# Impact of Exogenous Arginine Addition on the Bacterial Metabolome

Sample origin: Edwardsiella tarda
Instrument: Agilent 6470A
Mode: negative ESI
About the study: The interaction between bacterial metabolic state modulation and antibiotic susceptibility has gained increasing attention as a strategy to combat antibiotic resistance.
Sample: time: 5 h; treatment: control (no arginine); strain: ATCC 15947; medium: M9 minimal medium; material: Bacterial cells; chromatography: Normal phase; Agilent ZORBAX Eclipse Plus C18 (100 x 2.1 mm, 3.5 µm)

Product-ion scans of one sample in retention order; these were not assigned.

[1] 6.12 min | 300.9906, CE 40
strong (over 20%):
300.992 240.988 280.985 261.000 232.983 281.006 252.989 116.994 81.952 166.992
weak (up to 20%):
216.989 204.989 194.987 284.992 197.003 260.978 212.996 132.989 221.003 214.993 185.002 176.996 220.225 164.995 200.997 100.950 164.926 128.995

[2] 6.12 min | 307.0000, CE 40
strong (over 20%):
266.985 216.989 286.992 307.003 102.956
weak (up to 20%):
247.003 218.987 226.992 190.992 238.993 173.002 152.996 92.994 240.988 154.992 116.995 178.992 242.983 219.921 222.999 278.983 202.993 68.995 170.987 206.987 182.987 132.990 259.000

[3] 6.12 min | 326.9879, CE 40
strong (over 20%):
242.986 326.991 266.984 286.992 306.983 240.989 218.986
weak (up to 20%):
190.992 238.992 278.983 92.994 218.843 307.009 216.988 146.937 102.948 259.001 247.005 226.992 262.991 174.998 190.927 246.980 202.992 116.995 152.995 154.992 210.999

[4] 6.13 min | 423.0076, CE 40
strong (over 20%):
278.985 298.992 423.006 318.998 255.232 220.807
weak (up to 20%):
228.989 342.979 362.992 254.221 210.998 402.996 314.987 382.997 202.992 250.992 248.995 190.992 92.995 274.993 256.983 254.986 339.006 116.994 222.998 230.985 240.990 206.986

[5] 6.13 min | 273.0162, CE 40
strong (over 20%):
252.988 232.983 204.988 116.994 166.992 212.996 233.003 169.007 185.001
weak (up to 20%):
189.013 186.999 216.989 92.994 164.995 149.001 244.983 205.008 202.992 178.991 128.994 140.995 192.991 154.991 224.995 182.986 206.986 142.991 222.998

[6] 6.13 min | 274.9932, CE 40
strong (over 20%):
254.984 274.992 131.049 207.065 214.992 92.995 206.985
weak (up to 20%):
206.897 234.997 178.992 158.985 234.974 226.993 140.995 68.994 142.991 208.984 138.909 219.000 194.985 204.987 190.992 180.989 166.991 156.920 116.994 170.985 198.997

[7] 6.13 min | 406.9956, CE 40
strong (over 20%):
387.003 366.991 216.989 326.992 152.995 214.992 92.995 290.988 298.995 259.002 250.993 234.999 170.988 240.989 190.993 252.990 202.992 178.992 278.987 222.999 218.962 242.986 302.988 346.980 210.999 262.992 146.986 338.989

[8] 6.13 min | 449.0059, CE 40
strong (over 20%):
449.001 264.986 240.988 228.988 260.997 284.994 256.985 281.249 324.995 281.003 92.994 224.996 190.992 276.989 304.985 216.989 348.990 428.999 218.987 210.999 197.003 116.995 214.993 152.995 68.994 128.996 182.987 140.995

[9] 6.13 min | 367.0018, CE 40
strong (over 20%):
366.998 306.983 346.992 223.000 240.988 326.991 202.992 243.008 278.983 178.992 194.987 266.987 216.989 214.992 286.990 198.999 263.018 92.995 190.992 116.995 221.895 238.992 166.992 219.005 128.995
weak (up to 20%):
259.000 262.992 228.989

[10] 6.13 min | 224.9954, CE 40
strong (over 20%):
204.989 224.994
weak (up to 20%):
208.975 154.991 176.996 185.001 156.990 128.995 164.995 92.995 184.984 68.994 197.002 174.998 130.991 181.064 116.994 205.992 149.001 185.021 108.989 74.990 177.014 140.995 205.027 118.993 161.001 209.975

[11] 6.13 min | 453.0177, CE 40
strong (over 20%):
112.984 285.207 219.090 248.960
weak (up to 20%):
240.986 180.973 288.991 308.997 78.958 352.986 268.983 202.993 152.995 260.994 276.990 413.003 304.983 92.995 372.994 281.004 204.990 252.989 433.010 228.989 223.000 316.949 245.005 305.023

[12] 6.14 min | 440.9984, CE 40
strong (over 20%):
441.003 316.980 266.988 421.001 336.992 228.989 248.996 240.990 292.986 268.982 257.003 400.992
weak (up to 20%):
380.985 272.997 264.988 252.988 314.989 209.001 174.955 178.992 185.002 356.995 216.989 224.996 360.993 340.985 205.010 276.989

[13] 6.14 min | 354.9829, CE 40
strong (over 20%):
210.998 231.005 190.992 251.013 204.989 266.984 314.989 274.994 228.988 294.981
weak (up to 20%):
270.980 226.992 254.988 271.018 335.018 295.004 247.000 334.986 140.994 92.994 154.991 202.993 216.989 206.986 240.989 218.986 96.959 306.981

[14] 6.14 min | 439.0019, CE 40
strong (over 20%):
420.958 419.004 228.989 314.990 266.988 271.000 178.993 216.989 378.987 235.926 226.992 250.993 334.998 202.993 338.988 128.995 358.988 310.994 223.000 274.993 398.992 112.984 116.995 190.992 294.978 68.995 262.990
weak (up to 20%):
330.980

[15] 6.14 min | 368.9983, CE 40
strong (over 20%):
264.990 216.989 244.985 178.992 205.008 284.997 348.988 328.988 225.015 185.001 252.988 240.988 280.981 245.021
weak (up to 20%):
268.981 305.004 194.987 128.995 308.994 288.990 214.993 248.998 166.992 300.990 236.996 116.995 221.003 164.996

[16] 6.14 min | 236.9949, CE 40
strong (over 20%):
216.989 236.996
weak (up to 20%):
79.956 197.003 176.996 170.987 92.995 166.992 188.996 142.991 128.994 208.983 140.995 168.989 156.990 209.082 152.996 116.995 149.001 217.991 180.989 161.001 169.008 209.002 181.086 120.989 217.054 173.002

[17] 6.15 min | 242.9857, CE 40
strong (over 20%):
242.985 174.955 146.960
weak (up to 20%):
202.991 222.998 92.994 194.987 222.980 118.965 128.995 166.992 116.995 203.012 211.133 214.993 182.986 156.990 154.992 167.142 223.019 183.005 229.143 160.975 175.000 155.010 178.992 68.994 152.994

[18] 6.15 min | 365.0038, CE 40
strong (over 20%):
365.005 324.990 221.003 256.982 304.980 284.980 200.996 241.013 240.985 264.988 345.003 228.988 276.987 278.984 219.247 173.001 190.993
weak (up to 20%):
216.989 236.996 116.995 180.989 260.995 218.986 238.993 193.008 296.998 92.995 140.995

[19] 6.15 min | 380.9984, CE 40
strong (over 20%):
381.001 340.990 256.981 252.989 276.987 228.988 360.998 300.989 320.995 280.981 178.993 216.989 296.996 193.008 264.991 197.002 188.996 152.995
weak (up to 20%):
140.995 292.985 190.992 209.003 214.993 266.987 173.001 226.993 248.996 213.015

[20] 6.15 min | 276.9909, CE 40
strong (over 20%):
192.989 256.980 216.989 236.995 228.988 140.994 188.996
weak (up to 20%):
190.992 209.002 257.008 212.995 178.992 197.001 161.001 261.986 168.989 248.997 92.994 116.994 173.001 226.992 206.986 176.995 152.995 166.991 68.994 180.989 181.007

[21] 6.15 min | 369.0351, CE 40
strong (over 20%):
264.990 216.989 244.984 178.992 328.987 284.996 348.988 205.007 225.014 185.001 252.988 288.986 240.988 245.021 268.980 280.979
weak (up to 20%):
308.989 214.993 236.995 305.003 128.995 194.987 166.992 198.999 202.992 300.991 265.027 92.995

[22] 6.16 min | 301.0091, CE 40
strong (over 20%):
240.988 280.984 261.000 232.982 281.005 252.988 116.994 204.989 216.989 194.987
weak (up to 20%):
166.992 284.993 260.977 197.003 81.952 164.996 128.995 212.996 214.992 200.996 236.995 185.001 132.989 221.003 100.950 176.996 144.990 92.995

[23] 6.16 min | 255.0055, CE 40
strong (over 20%):
214.993 235.001 194.985 92.994 166.990 206.985 187.133
weak (up to 20%):
128.994 178.992 140.995 116.994 186.997 68.994 234.976 218.982 195.005 164.996 167.009 226.993 170.985 204.987 151.015 190.990 218.954 185.000 174.998 207.005 205.007

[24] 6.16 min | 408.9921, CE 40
strong (over 20%):
408.996 304.981 388.990 348.987 252.986 368.982 216.988 324.991 280.985 328.988
weak (up to 20%):
245.002 236.996 265.011 240.989 300.991 285.015 264.987 152.995 228.990 214.993 320.997 256.981 92.994 197.001 190.992 200.997 176.995 308.976

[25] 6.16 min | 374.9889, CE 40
strong (over 20%):
374.988 314.983 354.989 240.988 102.956 334.982 266.984 178.993 268.980 92.995 306.976 202.992 218.986 204.989 250.994 286.995
weak (up to 20%):
68.995 238.992 226.993 146.986 278.987 274.993 190.992 228.989 222.999 247.000 310.997 326.988

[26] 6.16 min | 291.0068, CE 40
strong (over 20%):
204.989 186.998 250.993 230.986 202.992 166.992 270.981 207.005 291.009 223.000 271.003 116.995 240.988 219.214 92.995 154.992 150.914
weak (up to 20%):
242.984 183.912 223.095 108.989 194.987 78.958 210.999 227.013 180.989 231.007 183.006

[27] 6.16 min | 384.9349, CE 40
strong (over 20%):
112.984 240.988
weak (up to 20%):
260.996 364.990 281.003 324.988 180.972 248.960 219.757 216.989 276.988 278.984 304.980 344.984 228.988 92.994 221.004 256.984 339.180 116.994 200.996 264.991 232.983 190.992 204.988 218.987 236.996 316.986

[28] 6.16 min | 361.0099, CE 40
strong (over 20%):
252.988 300.988 320.996 280.981 340.992 219.110 272.998 216.989 176.996 144.991 292.986 214.992 228.989 256.984 178.992 68.994 92.994 94.994
weak (up to 20%):
240.990 112.984 188.995 233.002 260.997 276.989 244.983 212.996 254.987 116.994

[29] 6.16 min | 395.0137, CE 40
strong (over 20%):
227.201 374.994 250.992 240.989 270.999 202.992 354.989 102.948 268.982 314.981 334.983 306.978 190.927
weak (up to 20%):
146.937 222.998 230.986 218.987 266.989 226.993 247.000 278.987 326.988 178.992 288.990 128.995 238.993 190.992 206.987

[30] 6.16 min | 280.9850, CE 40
strong (over 20%):
240.988 260.995 280.983 232.983
weak (up to 20%):
204.989 214.144 166.991 116.994 194.987 221.004 130.086 200.997 216.988 252.988 212.996 197.003 176.996 128.995 190.993 173.001 214.993 144.989 164.996 185.001 92.994 192.990 193.008 180.989

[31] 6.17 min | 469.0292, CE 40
strong (over 20%):
264.988 284.995 305.002 325.010 218.749 78.958 278.987 345.015 266.987 448.990
weak (up to 20%):
214.993 344.974 283.192 112.984 428.997 96.968 92.994 368.997 276.990 209.002 152.996 228.989 296.998 204.990 216.989 348.988 116.995 292.984

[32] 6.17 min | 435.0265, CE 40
strong (over 20%):
267.233
weak (up to 20%):
290.983 78.958 167.010 250.993 240.988 110.984 414.995 202.993 266.987 310.992 270.999 394.997 219.744 374.990 216.989 219.770 222.999 268.984 354.980 128.995 185.020 326.986 178.992 238.991 166.993 278.986 214.992

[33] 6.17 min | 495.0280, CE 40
strong (over 20%):
267.233 350.991 262.994 246.998 267.006 302.987 78.958 346.937 214.992 290.988 226.991 264.988 242.987 218.261 297.207 370.991 283.001 330.980 414.994 310.996 224.863 128.995 391.015 252.989 287.013 240.990 152.995 475.016

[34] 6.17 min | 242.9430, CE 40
strong (over 20%):
174.955 146.960 202.992 222.998 92.994 194.987
weak (up to 20%):
118.965 222.980 128.995 166.992 116.994 182.986 220.099 156.990 203.011 214.993 211.132 183.005 174.998 154.991 223.019 178.991 152.995 160.975 229.144 132.989 176.995 135.003

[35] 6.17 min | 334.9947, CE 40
strong (over 20%):
334.995 314.983 228.989 294.976 266.985 274.992 210.999 190.992 231.007 130.943 226.992 115.919 216.989 178.992 116.994 244.983
weak (up to 20%):
247.003 254.983 186.998 218.986 204.989 182.986 166.991 206.986 154.992 286.995 140.994 68.995

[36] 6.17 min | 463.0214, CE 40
strong (over 20%):
295.264
weak (up to 20%):
78.958 185.021 110.984 296.268 295.185

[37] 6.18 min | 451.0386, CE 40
strong (over 20%):
246.999 306.981 287.012 265.181 283.190 240.989 326.987 267.006 278.983 226.992 346.991 307.018 341.985 219.772 418.961 432.979 314.987 410.993 78.958 430.991 366.999 253.218 92.994 327.025 228.989 219.745 276.989
weak (up to 20%):
390.984

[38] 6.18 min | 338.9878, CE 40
strong (over 20%):
278.985 221.118 298.992 59.013 318.999 143.106 202.992 250.993 290.985 248.996 230.985 92.994 116.995 214.992
weak (up to 20%):
135.044 166.992 238.992 254.982 164.995 185.002 204.988 228.989 259.003 96.959 194.988 128.995 182.986 232.982

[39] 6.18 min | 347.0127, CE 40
strong (over 20%):
306.976 240.988 326.989 278.983 238.992 286.991 266.984 218.986 202.992 222.999 190.992
weak (up to 20%):
178.992 258.999 68.995 216.989 228.990 243.005 116.994 203.012 198.998 298.994 92.995 256.984 194.987 183.005 226.993 210.999 214.992

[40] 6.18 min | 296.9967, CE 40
strong (over 20%):
296.995 256.982 276.988 228.988 112.984 68.994 190.992
weak (up to 20%):
248.996 140.995 250.142 216.989 209.002 178.992 188.996 236.995 116.994 228.160 229.165 251.145 226.993 132.990 173.001 193.007 142.991 206.986 210.998 182.986 144.990

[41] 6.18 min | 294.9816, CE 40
strong (over 20%):
254.983 230.985 274.990 294.981 206.987 226.991 178.992 235.003 214.992 266.986 228.989
weak (up to 20%):
68.994 250.142 140.995 158.977 234.979 246.999 228.160 190.992 255.010 130.982 92.994 216.988 244.983 210.998 116.994 207.081 188.996

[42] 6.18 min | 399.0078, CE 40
strong (over 20%):
78.958 290.984 378.995 318.984 358.988 338.991 235.000 190.992 231.007 206.987 178.992 228.988 214.992 298.991 210.999 252.988 255.005 266.986 96.968 92.994 226.993 294.981 140.995 220.047 246.999 274.997 92.928 275.009

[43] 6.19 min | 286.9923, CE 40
strong (over 20%):
266.984 286.991 216.989 226.992 247.000 178.992
weak (up to 20%):
192.989 206.987 220.983 154.991 218.986 198.999 116.995 140.995 190.992 83.049 238.992 202.993 176.995 182.987 242.985 92.995 219.225 159.102 170.987 197.003 258.981 108.989

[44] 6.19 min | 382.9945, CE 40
strong (over 20%):
382.997 238.993 259.000 190.992 302.984 362.995 218.986 342.988 322.994 256.983 210.998 279.007 228.987 266.987 220.155 231.005
weak (up to 20%):
314.980 274.992 246.997 92.994 140.995 278.982 299.013 226.993 254.987 178.992 282.999 216.989

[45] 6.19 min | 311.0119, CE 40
strong (over 20%):
174.955 290.982 146.960 250.993 202.992 271.004
weak (up to 20%):
223.000 230.986 240.988 242.984 266.987 216.989 219.279 204.989 68.994 178.992 244.983 262.991 130.992 118.965 196.984 194.988 242.943 214.993 270.979 92.994 112.984 226.994

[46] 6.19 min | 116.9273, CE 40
strong (over 20%):
116.928
weak (up to 20%):
99.925 100.925

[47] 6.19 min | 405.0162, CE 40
strong (over 20%):
240.989 281.002 260.995 301.009 405.012
weak (up to 20%):
344.996 219.146 324.989 385.003 364.990 254.985 304.981 321.015 276.985 278.983 190.992 268.985 204.989 92.994 228.990 284.980 316.985 296.997 268.869 252.989 200.880 231.005 172.885

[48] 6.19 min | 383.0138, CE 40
strong (over 20%):
238.993 302.984 258.999 190.992 362.994 322.993 218.986 342.984 256.982 210.998 228.989 274.993 266.984 231.005 314.984 279.008 276.991 299.013 278.984 216.990 116.995
weak (up to 20%):
254.988 226.993 246.999 252.990 214.993 92.995 282.999

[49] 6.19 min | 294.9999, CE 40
strong (over 20%):
254.983 274.990 230.985 178.992 214.992 234.999 266.985 228.988 226.991 206.987
weak (up to 20%):
158.977 234.980 140.995 68.994 255.011 219.866 247.000 92.994 216.988 228.161 130.982 190.993 188.996 250.142 210.998 207.081 244.983 128.995

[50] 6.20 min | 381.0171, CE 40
strong (over 20%):
300.989 252.987 340.989 228.989 256.981 280.980 276.987 360.995 320.996 264.988 296.993 216.989 292.981 178.992 152.995 190.991 248.995 193.008 173.001 209.003 214.992 116.995 219.993 197.001 220.020 272.997 244.983 290.986

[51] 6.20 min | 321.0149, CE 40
strong (over 20%):
240.988 300.986 252.988 216.989 260.999 280.985 116.927 236.995 254.985 281.006 272.997 232.980 92.994 204.989 166.992
weak (up to 20%):
116.994 212.997 214.992 194.987 233.008 185.002 164.996 257.002 197.002 128.995 170.987 142.991 68.995
